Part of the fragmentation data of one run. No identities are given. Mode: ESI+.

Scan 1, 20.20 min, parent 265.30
```
> [153.0170,100%]
> [119.0837,91%]
> [105.0692,90%]
> [157.1024,83%]
> [145.1007,81%]
> [157.0972,80%]
> [129.0665,78%]
> [131.0839,75%]
> [143.0852,73%]
> [159.1149,72%]
> [169.0969,69%]
> [129.0697,69%]
> [191.0726,66%]
> [117.0685,62%]
```

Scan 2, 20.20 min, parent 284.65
```
> [105.0692,100%]
> [131.0839,92%]
> [169.1005,91%]
> [119.0822,90%]
> [119.0852,89%]
> [157.0989,84%]
> [143.0835,81%]
> [159.1166,81%]
> [145.1024,76%]
> [129.0665,75%]
> [107.0848,73%]
> [171.1128,73%]
> [145.0973,71%]
> [157.0954,69%]
```

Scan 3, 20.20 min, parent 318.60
```
> [143.0852,100%]
> [119.0852,95%]
> [315.1906,93%]
> [157.1007,91%]
> [107.0819,89%]
> [185.0965,88%]
> [213.1240,88%]
> [119.0806,86%]
> [145.0990,82%]
> [315.1956,80%]
> [135.0776,76%]
> [315.1557,76%]
> [311.1658,75%]
> [187.1093,75%]
```

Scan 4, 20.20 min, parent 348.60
```
> [336.2301,100%]
> [119.0822,66%]
> [105.0678,56%]
> [133.0992,48%]
> [107.0834,47%]
> [159.1166,43%]
> [145.0990,42%]
> [157.0989,41%]
> [171.1128,40%]
> [211.1079,39%]
> [121.1006,39%]
> [135.0792,39%]
> [329.1703,39%]
> [329.1779,38%]
```

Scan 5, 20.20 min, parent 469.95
```
> [123.0784,100%]
> [459.2238,96%]
> [441.2264,94%]
> [441.2176,94%]
> [445.2224,93%]
> [461.2146,88%]
> [445.1898,87%]
> [149.0934,85%]
> [439.2058,84%]
> [443.2015,82%]
> [453.2146,79%]
> [455.1983,79%]
> [173.0945,79%]
> [135.0776,77%]
```

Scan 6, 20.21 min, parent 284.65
```
> [105.0693,100%]
> [119.0837,94%]
> [129.0697,84%]
> [133.0992,83%]
> [157.0972,80%]
> [145.1008,79%]
> [129.0665,76%]
> [147.0793,74%]
> [143.0869,68%]
> [161.0956,65%]
> [173.0946,65%]
> [159.0777,64%]
> [131.0823,64%]
> [143.0819,62%]
```

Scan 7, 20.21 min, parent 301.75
```
> [119.0837,100%]
> [276.1345,90%]
> [147.0418,76%]
> [157.1007,76%]
> [145.0991,75%]
> [133.0976,75%]
> [169.1006,69%]
> [105.0693,67%]
> [131.0840,66%]
> [171.1147,65%]
> [107.0834,63%]
> [159.1149,61%]
> [143.0819,54%]
> [197.1280,52%]
```

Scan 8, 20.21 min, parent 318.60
```
> [131.0840,100%]
> [313.1826,99%]
> [105.0678,98%]
> [145.0991,95%]
> [119.0822,90%]
> [133.1025,89%]
> [157.0990,87%]
> [171.1129,83%]
> [119.0853,78%]
> [183.1154,74%]
> [107.0834,74%]
> [121.1007,72%]
> [171.1166,72%]
> [311.1684,71%]
```

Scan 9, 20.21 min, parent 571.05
```
> [515.2441,100%]
> [516.2484,33%]
> [271.0560,12%]
> [497.2306,9%]
> [517.2537,7%]
> [158.1159,6%]
> [517.2665,5%]
> [498.2391,3%]
```

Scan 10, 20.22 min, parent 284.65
```
> [105.0678,100%]
> [119.0837,97%]
> [183.1154,82%]
> [157.1007,77%]
> [131.0823,69%]
> [143.0819,64%]
> [135.0793,63%]
> [133.0976,59%]
> [107.0820,58%]
> [145.0991,58%]
> [159.1131,58%]
> [121.0651,56%]
> [145.1024,55%]
> [147.0776,52%]
```

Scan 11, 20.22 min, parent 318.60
```
> [119.0853,100%]
> [159.1114,87%]
> [107.0849,79%]
> [315.1883,77%]
> [145.0991,77%]
> [173.0928,74%]
> [133.0976,74%]
> [105.0678,73%]
> [157.0972,73%]
> [159.1185,72%]
> [169.0969,70%]
> [157.1025,70%]
> [315.1932,68%]
> [315.1633,68%]
```

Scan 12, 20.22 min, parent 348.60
```
> [336.2328,100%]
> [119.0853,81%]
> [133.0992,80%]
> [336.2251,67%]
> [107.0834,66%]
> [145.0974,65%]
> [135.0809,61%]
> [157.0990,59%]
> [131.0840,56%]
> [207.0946,54%]
> [183.1135,51%]
> [171.1147,50%]
> [207.0905,50%]
> [105.0678,50%]
```

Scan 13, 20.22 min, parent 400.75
```
> [396.3243,100%]
> [121.0976,58%]
> [396.3383,57%]
> [371.2179,54%]
> [135.0793,52%]
> [157.0990,51%]
> [107.0849,48%]
> [133.0992,48%]
> [399.2139,45%]
> [185.0946,43%]
> [199.1119,43%]
> [215.1044,43%]
> [145.1008,43%]
> [161.0938,43%]
```

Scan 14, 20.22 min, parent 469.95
```
> [455.2344,100%]
> [463.1917,92%]
> [465.1971,91%]
> [443.2194,90%]
> [443.2312,88%]
> [461.2148,83%]
> [447.2066,83%]
> [446.3312,82%]
> [459.2090,81%]
> [451.2384,79%]
> [445.1900,73%]
> [445.2256,73%]
> [443.2046,73%]
> [439.1530,72%]
```

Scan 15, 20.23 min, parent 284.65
```
> [119.0852,100%]
> [157.1007,98%]
> [143.0835,83%]
> [105.0678,81%]
> [159.1131,75%]
> [119.0822,71%]
> [107.0834,70%]
> [145.1024,69%]
> [129.0697,65%]
> [133.0992,63%]
> [131.0823,63%]
> [183.1154,63%]
> [173.0964,62%]
> [169.0987,60%]
```

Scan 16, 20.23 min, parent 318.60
```
> [157.0989,100%]
> [119.0837,93%]
> [133.0976,91%]
> [107.0834,88%]
> [105.0664,86%]
> [131.0839,77%]
> [145.0973,76%]
> [135.0776,75%]
> [213.1301,73%]
> [145.1007,71%]
> [171.1165,70%]
> [173.0927,67%]
> [147.0792,66%]
> [173.1297,64%]
```

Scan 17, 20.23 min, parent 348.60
```
> [207.0905,100%]
> [135.0792,92%]
> [207.0864,92%]
> [145.1007,91%]
> [119.0837,90%]
> [336.2301,88%]
> [105.0678,86%]
> [121.1006,86%]
> [147.0758,84%]
> [173.0927,81%]
> [107.0848,79%]
> [157.1007,76%]
> [131.0839,76%]
> [159.1166,75%]
```

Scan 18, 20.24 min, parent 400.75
```
> [145.1007,100%]
> [396.3242,95%]
> [119.0837,92%]
> [396.3298,91%]
> [389.1878,91%]
> [161.0920,89%]
> [107.0819,89%]
> [147.0758,87%]
> [121.0991,87%]
> [375.1965,83%]
> [171.1147,81%]
> [382.2343,80%]
> [135.0776,79%]
> [133.0992,77%]
```

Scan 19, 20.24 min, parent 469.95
```
> [445.1840,100%]
> [457.2224,82%]
> [457.2014,80%]
> [455.2164,77%]
> [449.2127,76%]
> [446.3311,75%]
> [459.2179,73%]
> [447.2361,73%]
> [439.2058,70%]
> [455.2044,68%]
> [441.1911,67%]
> [435.2107,66%]
> [451.2085,66%]
> [461.2298,65%]
```

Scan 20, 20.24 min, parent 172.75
```
> [146.0221,100%]
> [91.0523,16%]
> [148.0172,16%]
> [103.9999,16%]
> [105.0678,13%]
> [68.0228,13%]
> [79.0038,11%]
> [115.0525,10%]
> [165.9769,10%]
> [77.0371,9%]
> [165.0684,8%]
> [110.0440,8%]
> [128.0605,8%]
> [129.0665,7%]
```

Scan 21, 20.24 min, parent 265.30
```
> [211.0753,100%]
> [165.0684,21%]
> [212.0780,10%]
> [152.0599,9%]
> [153.0153,7%]
> [155.0819,6%]
> [166.0728,5%]
> [261.1107,5%]
> [183.0774,4%]
> [262.1189,4%]
> [166.0782,3%]
> [133.0263,3%]
```

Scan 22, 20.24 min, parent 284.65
```
> [119.0822,100%]
> [105.0692,99%]
> [143.0818,92%]
> [131.0839,90%]
> [143.0852,84%]
> [81.0673,83%]
> [145.0990,82%]
> [133.0976,77%]
> [157.0989,74%]
> [107.0834,72%]
> [129.0681,70%]
> [157.1025,66%]
> [185.0965,66%]
> [171.1129,63%]
```

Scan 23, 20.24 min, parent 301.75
```
> [276.1368,100%]
> [277.1408,17%]
> [277.1362,15%]
> [262.1189,5%]
> [275.1299,4%]
> [261.1130,3%]
```

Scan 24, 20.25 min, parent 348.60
```
> [207.0905,100%]
> [107.0834,91%]
> [145.1007,85%]
> [157.0972,84%]
> [119.0822,76%]
> [133.0976,76%]
> [135.0792,75%]
> [207.0965,72%]
> [161.0938,58%]
> [149.0934,58%]
> [105.0664,57%]
> [173.0946,57%]
> [131.0823,57%]
> [171.1147,56%]
```

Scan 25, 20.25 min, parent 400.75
```
> [173.0946,100%]
> [145.0990,92%]
> [109.0991,89%]
> [382.2343,88%]
> [119.0837,86%]
> [382.2397,82%]
> [385.1630,81%]
> [385.1960,79%]
> [383.1818,78%]
> [161.0955,77%]
> [381.2413,77%]
> [157.0972,76%]
> [133.1008,75%]
> [109.0624,74%]
```

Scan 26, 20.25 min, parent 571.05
```
> [515.2472,100%]
> [516.2483,44%]
> [497.2336,11%]
> [517.2504,6%]
> [515.2217,5%]
> [498.2390,3%]
```

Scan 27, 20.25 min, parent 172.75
```
> [146.0222,100%]
> [91.0523,16%]
> [103.9999,15%]
> [148.0190,14%]
> [105.0693,12%]
> [115.0525,10%]
> [79.0050,10%]
> [165.0685,8%]
> [68.0229,8%]
> [128.0589,8%]
> [129.0681,7%]
> [165.9770,7%]
> [110.0455,7%]
> [77.0371,7%]
```

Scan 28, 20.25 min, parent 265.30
```
> [211.0754,100%]
> [165.0685,23%]
> [212.0781,11%]
> [152.0600,9%]
> [155.0837,7%]
> [261.1108,5%]
> [166.0765,5%]
> [183.0794,5%]
> [166.0728,5%]
> [153.0675,3%]
```

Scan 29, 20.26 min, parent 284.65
```
> [157.1008,100%]
> [119.0838,99%]
> [105.0679,89%]
> [143.0836,74%]
> [159.1096,68%]
> [145.1008,68%]
> [171.1166,65%]
> [131.0824,63%]
> [129.0665,62%]
> [183.1193,60%]
> [169.0988,60%]
> [159.1132,59%]
> [133.0993,58%]
> [147.0793,57%]
```

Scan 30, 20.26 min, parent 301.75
```
> [276.1369,100%]
> [277.1410,17%]
> [261.1108,5%]
> [262.1190,4%]
> [275.1277,3%]
```

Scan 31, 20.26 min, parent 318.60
```
> [145.0991,100%]
> [105.0679,97%]
> [131.0808,93%]
> [157.1008,92%]
> [171.1111,90%]
> [145.0957,89%]
> [119.0822,89%]
> [169.0988,86%]
> [133.0993,76%]
> [315.1908,76%]
> [107.0834,76%]
> [143.0819,75%]
> [161.0938,73%]
> [95.0854,72%]
```

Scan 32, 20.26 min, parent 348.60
```
> [133.0993,100%]
> [119.0822,97%]
> [119.0853,96%]
> [145.0974,91%]
> [145.1008,89%]
> [107.0834,83%]
> [207.0866,81%]
> [147.1168,80%]
> [161.0956,76%]
> [207.0946,76%]
> [187.1094,74%]
> [157.0990,74%]
> [135.0777,74%]
> [121.0992,72%]
```

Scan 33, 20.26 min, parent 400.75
```
> [159.1150,100%]
> [145.1008,99%]
> [119.0822,98%]
> [173.0928,96%]
> [107.0834,94%]
> [382.2400,91%]
> [133.1009,89%]
> [105.0664,89%]
> [171.1148,82%]
> [381.2360,82%]
> [381.2415,82%]
> [161.0938,81%]
> [135.0793,79%]
> [187.1114,78%]
```

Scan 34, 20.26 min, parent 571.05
```
> [515.2474,100%]
> [516.2454,55%]
> [497.2339,15%]
> [517.2475,7%]
> [498.2361,4%]
```

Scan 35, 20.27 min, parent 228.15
```
> [211.0754,100%]
> [165.0685,73%]
> [194.0944,66%]
> [152.0618,26%]
> [155.0837,17%]
> [153.0692,15%]
> [166.0747,14%]
> [192.0793,13%]
> [212.0801,10%]
> [183.0794,10%]
> [115.0525,9%]
> [148.0190,9%]
> [193.0865,8%]
> [195.0952,7%]
```

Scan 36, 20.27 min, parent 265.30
```
> [211.0754,100%]
> [165.0685,24%]
> [212.0781,12%]
> [152.0600,9%]
> [261.1131,7%]
> [155.0837,6%]
> [183.0794,5%]
> [166.0747,5%]
> [153.0675,4%]
> [262.1213,3%]
```

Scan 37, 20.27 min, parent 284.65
```
> [119.0838,100%]
> [105.0693,93%]
> [145.0991,89%]
> [131.0840,86%]
> [143.0853,84%]
> [157.1008,83%]
> [143.0802,74%]
> [69.0666,70%]
> [173.0928,70%]
> [133.1009,70%]
> [107.0834,63%]
> [171.1148,60%]
> [109.0639,60%]
> [159.1132,59%]
```

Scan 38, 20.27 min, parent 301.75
```
> [276.1369,100%]
> [277.1433,14%]
> [277.1387,14%]
> [262.1190,5%]
> [262.1236,5%]
> [261.1131,3%]
> [275.1300,3%]
```

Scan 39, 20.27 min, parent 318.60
```
> [119.0853,100%]
> [107.0849,84%]
> [145.0991,80%]
> [121.0992,79%]
> [157.1008,70%]
> [135.0793,62%]
> [159.1150,62%]
> [119.0807,62%]
> [91.0537,61%]
> [123.0801,61%]
> [105.0693,59%]
> [143.0819,59%]
> [133.0976,58%]
> [161.0956,56%]
```

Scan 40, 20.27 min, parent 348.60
```
> [145.0991,100%]
> [107.0849,97%]
> [119.0838,96%]
> [133.1009,89%]
> [157.0990,86%]
> [123.0801,81%]
> [105.0707,80%]
> [105.0679,80%]
> [171.1166,77%]
> [187.1114,74%]
> [161.0921,74%]
> [173.0947,73%]
> [135.0777,70%]
> [211.1142,69%]
```

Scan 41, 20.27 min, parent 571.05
```
> [515.2507,100%]
> [515.2443,89%]
> [516.2486,51%]
> [497.2339,16%]
> [517.2507,7%]
> [515.2220,4%]
> [498.2361,4%]
```

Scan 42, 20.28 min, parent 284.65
```
> [131.0823,100%]
> [105.0678,99%]
> [157.0990,89%]
> [119.0837,87%]
> [69.0678,79%]
> [105.0707,76%]
> [146.0595,75%]
> [107.0848,74%]
> [183.1154,74%]
> [145.1007,71%]
> [171.1147,70%]
> [187.1074,70%]
> [135.0776,67%]
> [187.1113,67%]
```

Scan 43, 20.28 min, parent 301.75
```
> [276.1368,100%]
> [277.1409,14%]
> [262.1212,4%]
> [262.1167,4%]
> [261.1107,4%]
```

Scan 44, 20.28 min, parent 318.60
```
> [119.0837,100%]
> [123.0785,72%]
> [145.0974,68%]
> [183.1173,68%]
> [197.1299,65%]
> [171.1147,64%]
> [173.0927,64%]
> [91.0536,63%]
> [143.0802,62%]
> [221.1295,61%]
> [195.1147,61%]
> [121.0620,58%]
> [105.0692,56%]
> [211.1121,56%]
```

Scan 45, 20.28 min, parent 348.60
```
> [119.0837,100%]
> [145.0990,97%]
> [135.0776,90%]
> [133.0976,88%]
> [171.1147,80%]
> [173.0946,75%]
> [121.0636,75%]
> [121.1007,75%]
> [331.1933,75%]
> [161.0956,74%]
> [157.0990,72%]
> [119.0868,72%]
> [187.1094,71%]
> [329.1729,71%]
```

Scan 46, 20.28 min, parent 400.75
```
> [398.3419,100%]
> [398.3363,89%]
> [119.0837,75%]
> [135.0793,74%]
> [173.0964,73%]
> [121.0991,70%]
> [159.1149,68%]
> [119.0868,65%]
> [107.0834,64%]
> [173.0909,64%]
> [133.0976,63%]
> [381.2359,62%]
> [161.0956,62%]
> [161.0920,60%]
```

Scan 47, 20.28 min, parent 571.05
```
> [515.2473,100%]
> [516.2484,48%]
> [497.2336,14%]
> [517.2473,7%]
> [498.2328,4%]
> [498.2390,4%]
```

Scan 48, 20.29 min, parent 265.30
```
> [211.0753,100%]
> [165.0684,22%]
> [212.0780,10%]
> [152.0600,7%]
> [155.0836,6%]
> [261.1130,5%]
> [166.0746,5%]
> [183.0812,4%]
> [183.0774,4%]
> [153.0692,4%]
```

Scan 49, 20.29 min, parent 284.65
```
> [69.0689,100%]
> [197.0708,93%]
> [145.0990,66%]
> [119.0822,62%]
> [105.0678,61%]
> [129.0665,53%]
> [57.0693,52%]
> [197.0669,51%]
> [131.0855,50%]
> [146.0561,49%]
> [143.0835,48%]
> [121.0991,47%]
> [159.1149,46%]
> [173.0927,46%]
```

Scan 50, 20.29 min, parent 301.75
```
> [276.1345,100%]
> [277.1385,15%]
> [262.1167,4%]
> [262.1235,4%]
> [261.1153,4%]
```

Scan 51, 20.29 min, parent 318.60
```
> [157.0990,100%]
> [145.0990,89%]
> [105.0678,87%]
> [183.1135,87%]
> [157.0954,83%]
> [169.1006,82%]
> [119.0822,79%]
> [133.0976,73%]
> [159.1131,72%]
> [131.0855,71%]
> [109.0624,71%]
> [123.0769,70%]
> [225.1264,70%]
> [313.1825,65%]
```

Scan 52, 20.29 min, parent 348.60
```
> [58.0641,100%]
> [133.0992,92%]
> [157.0990,91%]
> [145.0990,83%]
> [135.0793,82%]
> [107.0819,74%]
> [159.1149,72%]
> [121.0991,70%]
> [119.0853,67%]
> [119.0822,64%]
> [173.0946,64%]
> [187.1074,63%]
> [145.1024,62%]
> [183.1154,61%]
```

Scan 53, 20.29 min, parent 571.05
```
> [515.2441,100%]
> [516.2484,40%]
> [497.2336,11%]
> [517.2473,5%]
```

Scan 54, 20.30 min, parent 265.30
```
> [211.0734,100%]
> [165.0685,21%]
> [212.0781,11%]
> [152.0600,8%]
> [155.0855,7%]
> [261.1109,6%]
> [261.1154,6%]
> [166.0747,5%]
> [183.0794,5%]
> [153.0675,4%]
> [133.0264,3%]
```

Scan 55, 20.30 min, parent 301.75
```
> [276.1370,100%]
> [277.1387,16%]
> [262.1214,5%]
> [261.1132,5%]
> [275.1277,3%]
```

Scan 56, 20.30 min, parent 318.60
```
> [105.0679,100%]
> [119.0823,91%]
> [157.0973,90%]
> [145.0974,85%]
> [131.0840,82%]
> [145.1008,82%]
> [121.1007,69%]
> [313.1777,69%]
> [315.1585,66%]
> [195.1148,66%]
> [143.0819,65%]
> [133.1025,64%]
> [159.1168,63%]
> [183.1136,62%]
```

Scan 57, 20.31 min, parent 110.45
```
> [55.9338,100%]
> [81.9355,82%]
> [58.0642,80%]
> [72.9357,42%]
> [77.0371,38%]
> [57.9337,37%]
> [59.0720,25%]
> [91.0537,24%]
> [56.9421,19%]
> [62.9289,19%]
> [65.0378,15%]
> [59.9285,14%]
> [55.0533,14%]
> [51.0236,13%]
```

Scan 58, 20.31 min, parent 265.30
```
> [211.0755,100%]
> [165.0685,24%]
> [212.0761,12%]
> [155.0837,9%]
> [152.0618,8%]
> [183.0794,7%]
> [261.1086,7%]
> [261.1132,6%]
> [153.0658,6%]
> [105.0664,6%]
> [119.0823,5%]
> [166.0729,5%]
> [153.0693,5%]
> [145.0991,5%]
```

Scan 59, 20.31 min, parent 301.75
```
> [276.1393,100%]
> [277.1364,16%]
> [69.0690,10%]
> [119.0823,7%]
> [299.1667,6%]
> [261.1086,6%]
> [277.1481,6%]
> [145.0974,6%]
> [262.1191,6%]
> [298.2180,5%]
> [261.1132,5%]
> [299.1570,5%]
> [298.2132,5%]
> [131.0840,5%]
```

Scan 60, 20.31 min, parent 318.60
```
> [105.0679,100%]
> [119.0823,96%]
> [135.0777,90%]
> [145.0991,87%]
> [157.1008,80%]
> [119.0853,79%]
> [157.0973,77%]
> [143.0819,77%]
> [171.1167,76%]
> [81.0711,74%]
> [95.0841,73%]
> [171.1130,73%]
> [105.0707,72%]
> [133.0960,71%]
```

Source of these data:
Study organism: Water
Study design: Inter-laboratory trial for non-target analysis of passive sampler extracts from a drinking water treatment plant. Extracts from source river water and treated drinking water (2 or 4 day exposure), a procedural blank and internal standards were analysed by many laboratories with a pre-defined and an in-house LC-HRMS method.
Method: in-house method, reversed-phase LC-HRMS
Material: river water passive sampler extract
